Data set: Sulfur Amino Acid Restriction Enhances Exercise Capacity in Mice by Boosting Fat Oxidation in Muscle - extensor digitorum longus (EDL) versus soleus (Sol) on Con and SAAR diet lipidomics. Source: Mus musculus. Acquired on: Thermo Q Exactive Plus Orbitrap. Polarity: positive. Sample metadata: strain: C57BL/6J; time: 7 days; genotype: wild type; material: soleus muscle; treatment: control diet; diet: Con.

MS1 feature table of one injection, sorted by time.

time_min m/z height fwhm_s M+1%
15.18 662.571 4.1e5 10 40
15.18 636.555 3.4e5 11 36
15.20 659.477 8.1e5 10 42
15.20 650.571 7.4e5 11 38
15.20 754.563 7.3e5 6 -
15.20 787.906 4.8e5 13 52
15.20 585.448 3.0e5 8 -
15.20 789.314 2.7e5 11 77
15.20 409.382 2.7e5 10 -
15.22 761.652 9.2e5 13 58
15.22 445.366 7.1e5 13 28
15.22 846.667 6.0e5 11 65
15.22 789.323 4.7e5 13 45
15.22 826.572 4.1e5 10 39
15.22 787.917 3.2e5 13 78
15.22 427.392 3.1e5 10 -
15.25 884.612 6.6e5 10 46
15.27 754.575 1.3e6 7 50
15.27 833.650 8.7e5 10 49
15.27 656.524 7.6e5 13 45
15.27 828.550 6.3e5 12 54
15.27 536.467 2.6e5 10 -
15.29 756.634 6.6e5 10 51
15.29 692.691 5.3e5 13 36
15.32 779.567 1.4e6 6 -
15.32 805.677 6.7e5 11 51
15.32 311.257 4.0e5 12 -
15.32 603.606 3.8e5 11 61
15.32 666.599 3.3e5 25 -
15.32 846.635 2.9e5 11 -
15.32 617.430 2.9e5 10 -
15.32 510.524 2.5e5 29 38
15.34 798.539 2.5e6 12 52
15.34 851.634 1.3e6 22 -
15.34 591.497 4.4e5 15 40
15.34 653.549 2.8e5 14 46
15.36 782.569 2.3e6 12 48
15.36 758.569 1.5e6 15 42
15.36 647.421 1.3e6 10 48
15.36 816.549 1.1e6 12 49
15.36 860.613 1.1e6 11 53
15.36 405.372 7.1e5 10 30
15.36 573.487 5.3e5 11 38
15.36 613.479 5.0e5 14 58
15.36 742.610 4.5e5 11 50
15.36 944.753 4.1e5 29 59
15.36 447.382 4.1e5 10 34
15.36 668.616 3.8e5 47 -
15.36 265.252 2.5e5 39 -
15.39 622.649 1.7e6 10 44
15.39 605.622 7.0e5 10 43
15.39 717.613 6.9e5 38 -
15.39 646.576 3.6e5 10 52
15.39 569.453 2.6e5 10 -
15.41 822.635 1.9e6 11 62
15.41 730.540 7.6e5 8 51
15.41 418.258 7.5e5 24 -
15.41 941.704 6.9e5 15 54
15.41 916.722 6.7e5 18 61
15.41 621.628 6.5e5 11 33
15.41 912.749 6.2e5 13 65
15.41 569.396 3.9e5 8 -
15.41 637.623 3.2e5 39 39
15.41 734.526 3.1e5 11 61
15.41 718.644 3.1e5 33 47
15.41 700.606 3.1e5 19 -
15.41 730.653 3.0e5 28 -
15.41 466.258 2.7e5 22 -
15.41 667.661 2.7e5 40 -
15.41 525.466 2.6e5 10 -
15.41 774.601 2.5e5 7 -
15.43 776.615 1.7e6 8 57
15.43 802.574 1.5e6 13 49
15.43 826.631 1.4e6 10 56
15.43 339.344 1.2e6 25 10
15.43 683.607 1.1e6 39 -
15.43 704.627 8.9e5 39 -
15.43 920.754 8.7e5 18 65
15.43 658.596 8.1e5 42 30
15.43 478.316 7.9e5 24 33
15.43 713.654 7.6e5 43 62
15.43 384.325 5.2e5 39 33
15.43 708.576 4.0e5 18 -
15.43 679.448 3.1e5 13 -
15.43 605.550 2.9e5 7 -
15.43 932.718 2.9e5 15 72
15.43 594.618 2.6e5 13 -
15.46 531.407 2.3e6 22 38
15.46 458.362 1.1e6 8 31
15.46 683.656 8.7e5 40 -
15.46 641.302 7.8e5 47 27
15.46 529.461 4.7e5 10 -
15.46 279.158 3.5e5 43 -
15.46 658.292 2.9e5 8 -
15.48 537.878 1.9e6 32 -
15.48 565.436 1.8e6 10 41
15.48 943.741 5.0e5 14 -
15.48 892.723 4.7e5 15 60
15.48 730.574 4.7e5 10 49
15.48 264.268 4.0e5 13 -
15.48 829.678 4.0e5 14 50
15.48 285.242 3.8e5 11 -
15.48 706.539 3.8e5 10 49
15.48 563.227 2.8e5 8 -
15.50 558.509 2.4e6 11 36
15.50 588.532 9.3e5 10 38
15.50 716.558 8.6e5 11 43
15.50 702.648 6.2e5 42 -
15.50 714.556 5.1e5 8 49
15.50 653.655 4.0e5 7 -
15.50 804.623 3.2e5 7 66
15.50 486.393 3.1e5 8 -
15.53 657.592 1.8e6 39 -
15.53 641.597 1.7e6 7 42
15.53 658.624 1.6e6 8 49
15.53 967.720 1.4e6 13 65
15.53 746.604 1.4e6 10 47
15.53 358.200 1.2e6 28 27
15.53 479.482 7.6e5 11 33
15.53 478.388 5.7e5 14 35
15.53 738.585 5.6e5 11 42
15.53 797.686 5.5e5 13 49
15.53 874.309 5.1e5 8 31
15.53 490.388 5.0e5 14 36
15.53 818.733 4.2e5 14 64
15.53 496.508 3.6e5 11 36
15.53 413.265 3.5e5 15 -
15.53 613.271 2.6e5 22 -
15.53 463.377 2.6e5 6 -
15.55 774.708 2.0e6 15 50
15.55 800.555 1.7e6 11 40
15.55 802.739 1.7e6 14 49
15.55 759.671 1.7e6 14 49
15.55 746.676 1.4e6 13 46
15.55 597.936 1.4e6 26 21
15.55 666.658 1.3e6 35 -
15.55 758.712 1.2e6 14 49
15.55 784.728 9.9e5 14 66
15.55 786.744 9.9e5 13 -
15.55 728.702 9.0e5 8 -
15.55 523.472 9.0e5 11 39
15.55 942.738 8.7e5 15 -
15.55 730.681 8.2e5 13 -
15.55 783.671 7.0e5 8 42
15.55 743.677 6.5e5 14 45
15.55 684.611 6.3e5 39 -
15.55 768.755 5.9e5 15 57
15.55 729.649 5.6e5 40 -
15.55 596.524 4.7e5 11 -
15.55 798.635 4.3e5 13 -
15.55 432.346 4.1e5 7 -
15.55 697.365 3.9e5 17 42
15.55 742.718 3.7e5 7 -
15.55 740.703 3.7e5 6 -
15.55 258.278 3.2e5 17 -
15.55 464.373 3.1e5 14 -
15.55 535.883 3.1e5 25 -
15.55 782.770 3.0e5 14 64
15.55 595.941 3.0e5 18 -
15.55 493.497 2.7e5 24 -
15.55 512.300 2.6e5 19 -
15.57 639.495 1.3e6 6 43
15.57 946.769 1.3e6 11 63
15.57 658.541 1.0e6 7 46
15.57 617.513 7.8e5 7 51
15.57 818.566 7.6e5 13 57
15.57 376.211 6.6e5 36 -
15.57 501.322 6.2e5 8 27
15.57 436.268 5.0e5 36 -
15.57 821.648 4.0e5 13 -
15.57 538.881 3.4e5 13 -
15.57 919.741 3.3e5 11 -
15.60 938.760 2.1e6 19 51
15.60 865.650 1.6e6 17 -
15.60 808.664 1.3e6 10 54
15.60 532.439 1.1e6 6 -
15.60 515.412 7.6e5 7 -
15.60 337.273 5.5e5 6 -
15.60 804.588 4.3e5 7 -
15.60 732.555 3.4e5 6 -
15.60 943.718 3.1e5 15 -
15.62 772.583 2.5e6 14 52
15.62 790.552 6.9e5 21 -
15.62 842.566 5.7e5 6 59
15.62 784.582 4.8e5 15 -
15.62 888.646 4.7e5 13 57
15.64 761.528 2.3e6 21 -
15.64 723.528 1.8e6 19 -
15.64 801.532 1.1e6 18 57
15.64 694.493 1.1e6 19 50
15.64 496.240 9.7e5 15 23
15.64 738.522 7.6e5 18 -
15.64 805.570 6.3e5 18 -
15.64 825.682 4.3e5 13 -
15.67 792.603 2.3e6 19 -
15.67 808.562 2.2e6 19 76
15.67 551.304 1.8e6 8 -
15.67 800.535 9.9e5 18 -
15.67 749.536 7.4e5 21 -
15.67 701.409 7.0e5 15 -
15.67 648.424 5.3e5 11 -
15.67 633.400 5.3e5 7 -
15.67 809.587 4.9e5 19 -
15.67 647.417 4.3e5 7 -
15.67 668.451 3.2e5 11 -
15.69 707.604 2.4e6 10 42
15.69 307.108 2.1e6 11 19
15.69 778.551 1.8e6 14 55
15.69 363.171 1.4e6 11 -
15.69 772.619 7.9e5 13 -
15.69 819.693 7.5e5 8 -
15.69 751.217 7.2e5 8 54
15.69 718.610 6.3e5 8 -
15.69 787.515 6.1e5 18 -
15.69 681.042 5.9e5 14 -
15.69 837.597 5.4e5 19 -
15.69 765.249 4.6e5 10 -
15.69 705.639 4.6e5 4 -
15.69 663.203 4.5e5 10 96
15.69 817.562 4.5e5 18 -
15.69 661.820 4.3e5 8 -
15.69 667.445 4.2e5 13 -
15.69 739.571 3.5e5 10 -
15.69 786.520 3.2e5 18 -
15.71 664.007 2.3e6 7 46
15.71 704.557 2.3e6 11 53
15.71 499.260 2.2e6 10 43
15.71 443.197 2.0e6 11 -
15.71 555.323 1.9e6 11 47
15.71 794.546 1.5e6 17 67
15.71 790.572 1.4e6 14 57
15.71 804.568 1.1e6 18 -
15.71 611.384 9.4e5 10 -
15.71 892.692 6.0e5 18 -
15.71 806.619 5.8e5 10 -
15.71 311.103 5.0e5 8 -
15.71 790.535 4.7e5 29 -
15.71 679.572 4.0e5 7 124
15.71 864.625 3.6e5 15 -
15.73 796.562 2.3e6 21 76
15.73 774.635 2.2e6 11 71
15.73 387.134 1.4e6 11 35
15.73 793.607 1.4e6 19 35
15.73 549.487 8.5e5 18 49
15.73 749.903 7.4e5 17 48
15.73 763.895 4.5e5 11 -
15.73 665.091 4.4e5 7 -
15.73 663.652 4.3e5 13 -
15.73 764.898 3.6e5 11 -
15.76 552.308 1.2e6 13 21
15.76 824.650 5.8e5 28 -
15.76 920.723 4.9e5 15 93
15.76 852.644 4.7e5 18 -
15.76 668.467 4.0e5 14 -
15.76 739.524 3.9e5 17 -
15.76 775.515 3.5e5 17 -
15.76 830.568 2.8e5 32 -
15.78 663.994 1.9e6 7 61
15.78 841.650 1.3e6 22 -
15.78 823.580 1.2e6 19 38
15.78 846.598 6.8e5 8 59
15.78 751.210 5.5e5 10 -
15.78 608.377 5.3e5 8 -
15.78 706.575 4.8e5 6 -
15.78 789.531 4.5e5 22 -
15.78 364.174 4.4e5 10 -
15.78 765.242 3.3e5 8 -
15.78 893.696 3.2e5 15 -
15.80 782.649 1.2e6 10 54
15.80 836.591 7.6e5 18 -
15.80 814.420 5.2e5 8 -
15.80 791.555 5.1e5 11 -
15.80 264.268 2.8e5 7 -
15.80 776.537 2.7e5 10 -
15.83 384.325 8.7e5 83 -
15.83 850.608 5.4e5 22 43
15.83 523.435 5.3e5 8 43
15.83 825.654 4.3e5 18 -
15.85 311.257 7.1e5 10 -
15.85 684.639 3.5e5 15 -
15.85 851.638 2.5e5 8 -
15.87 665.593 7.0e5 20 -
15.87 310.310 5.5e5 14 -
15.87 702.319 5.2e5 14 -
15.87 823.645 3.0e5 7 -
15.87 744.625 2.6e5 6 -
15.90 826.675 1.6e6 14 64
15.90 918.738 1.1e6 15 63
15.90 985.881 8.2e5 169 -
15.90 667.612 7.9e5 145 -
15.90 282.278 5.1e5 18 -
15.90 808.665 3.7e5 17 -
15.92 944.754 2.0e6 17 59
15.92 624.519 1.7e6 11 36
15.92 964.780 1.4e6 18 61
15.92 828.648 1.4e6 13 58
15.92 866.662 7.9e5 13 56
15.92 844.644 7.7e5 10 66
15.92 580.565 3.7e5 11 -
15.92 638.655 3.6e5 13 -
15.92 732.591 3.4e5 8 -
15.92 495.440 3.1e5 8 -
15.92 572.524 2.8e5 11 -
15.92 736.607 2.7e5 18 -
15.92 684.575 2.5e5 7 -
15.94 337.273 1.7e6 17 23
15.94 652.671 1.1e6 13 45
15.94 593.513 9.8e5 11 40
15.94 692.618 7.6e5 10 54
15.94 638.571 6.5e5 7 42
15.94 666.686 4.8e5 14 51
15.94 949.709 3.9e5 13 -
15.94 568.565 3.7e5 15 -
15.94 587.548 3.3e5 13 -
15.94 664.670 3.3e5 11 -
15.94 787.604 3.1e5 62 -
15.94 639.495 2.9e5 7 -
15.94 733.594 2.9e5 8 -
15.94 510.524 2.7e5 24 -
15.94 779.443 2.7e5 15 -
15.94 771.636 2.7e5 7 -
15.97 710.592 1.2e6 22 41
15.97 838.628 8.6e5 11 48
15.97 802.571 6.0e5 10 48
15.97 848.651 5.0e5 11 59
15.97 940.780 5.0e5 14 62
15.99 480.513 9.3e5 8 37
15.99 677.468 8.7e5 10 42
15.99 689.510 6.2e5 8 51
15.99 493.497 3.7e5 20 -
15.99 811.666 3.6e5 8 -
15.99 908.718 3.4e5 39 65
15.99 538.881 3.3e5 168 -
16.01 790.687 1.7e6 11 25
16.01 748.584 1.2e6 8 45
16.01 806.647 8.2e5 10 51
16.01 839.698 6.8e5 10 48
16.01 507.440 6.7e5 10 35
16.01 515.337 5.1e5 14 -
16.01 874.668 3.9e5 10 59
16.01 465.264 3.8e5 18 -
16.01 479.482 3.6e5 13 -
16.04 833.709 9.5e5 10 46
16.04 598.540 7.4e5 13 51
16.04 537.535 7.1e5 181 -
16.04 670.337 5.8e5 168 -
16.04 800.651 4.5e5 6 -
16.04 766.654 3.0e5 8 -
16.04 804.815 2.7e5 14 -
16.06 826.570 8.6e5 11 55
16.06 966.793 4.0e5 34 62
16.06 665.510 3.9e5 10 54
16.06 734.738 3.8e5 13 -
16.08 339.289 1.5e6 11 22
16.08 601.519 1.3e6 13 47
16.08 619.529 1.1e6 11 48
16.08 832.662 1.1e6 14 62
16.08 920.754 9.4e5 29 59
16.08 718.633 8.6e5 10 60
16.08 664.586 6.9e5 10 -
16.08 762.623 6.4e5 14 55
16.08 702.648 5.7e5 43 -
16.08 774.316 5.2e5 168 -
16.11 649.660 2.4e6 11 44
16.11 650.535 2.0e6 15 41
16.11 842.662 1.3e6 21 57
16.11 736.765 6.5e5 13 62
16.11 501.430 5.5e5 8 -
16.11 792.670 5.3e5 10 48
16.11 564.497 3.3e5 7 -
16.11 445.367 3.2e5 27 -
16.11 706.633 2.6e5 10 -
16.11 756.697 2.5e5 48 -
16.13 429.372 1.7e6 22 30
16.13 756.589 1.1e6 13 47
16.13 830.605 7.4e5 11 57
16.13 743.677 6.8e5 50 45
16.13 645.654 3.0e5 7 -
16.13 796.582 2.8e5 13 -
16.15 827.698 2.2e6 13 49
16.15 939.848 1.4e6 13 71
16.15 523.435 5.4e5 8 -
16.15 259.169 4.0e5 11 -
16.15 595.941 3.5e5 149 -
16.15 750.780 3.0e5 14 -
16.15 917.726 2.6e5 29 -
16.18 814.674 2.2e6 8 56
16.18 947.910 1.0e6 11 68
16.18 664.696 9.6e5 10 46
16.18 836.656 7.1e5 11 48
16.18 647.669 3.1e5 11 -
16.18 628.492 2.9e5 7 -
16.20 686.571 2.1e6 11 45
16.20 796.665 7.5e5 13 45
16.20 711.380 3.4e5 10 -
16.20 890.662 2.9e5 10 69
16.22 806.603 1.8e6 17 57
16.22 624.556 9.2e5 13 42
16.22 768.733 8.3e5 13 64
16.22 727.682 4.5e5 13 -
